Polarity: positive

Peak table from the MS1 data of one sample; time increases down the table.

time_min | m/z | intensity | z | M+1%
6.86 | 156.971 | 2.3e1 | - | -
6.87 | 154.989 | 2.1e1 | - | -
6.88 | 130.010 | 1.8e1 | - | -
6.88 | 114.967 | 1.4e1 | - | -
6.93 | 158.005 | 2.6e1 | - | -
6.93 | 115.963 | 1.7e1 | - | -
6.94 | 169.979 | 2.1e1 | - | -
6.95 | 111.987 | 2.9e1 | - | -
6.97 | 171.991 | 1.6e1 | - | -
6.99 | 112.015 | 3.6e1 | - | -
6.99 | 581.298 | 2.1e1 | - | -
7.00 | 158.001 | 2.8e1 | - | -
7.00 | 563.280 | 2.1e1 | - | -
7.00 | 291.200 | 1.7e1 | - | -
7.00 | 182.969 | 1.5e1 | - | -
7.01 | 111.519 | 1.6e1 | - | -
7.02 | 557.159 | 4.8e1 | - | -
7.02 | 110.017 | 2.7e1 | - | -
7.02 | 315.231 | 2.2e1 | - | -
7.02 | 616.273 | 1.5e1 | - | -
7.02 | 491.122 | 1.3e1 | - | -
7.03 | 159.962 | 1.3e1 | - | -
7.04 | 139.986 | 1.5e1 | - | -
7.04 | 113.963 | 6.5e1 | - | -
7.04 | 130.011 | 1.6e1 | - | -
7.05 | 112.956 | 1.4e1 | - | -
7.08 | 158.004 | 2.6e1 | - | -
7.09 | 714.069 | 6.1e1 | - | -
7.09 | 839.233 | 1.9e1 | - | -
7.10 | 330.074 | 4.5e1 | - | -
7.10 | 429.999 | 3.1e1 | - | -
7.10 | 154.993 | 1.4e1 | - | -
7.11 | 169.976 | 2.0e1 | - | -
7.11 | 102.014 | 1.5e1 | - | -
7.12 | 130.007 | 1.3e1 | - | -
7.14 | 909.276 | 1.9e1 | - | -
7.15 | 239.180 | 1.7e1 | - | -
7.15 | 307.088 | 6.2e1 | - | -
7.16 | 365.133 | 6.3e1 | - | -
7.16 | 360.274 | 6.0e1 | - | -
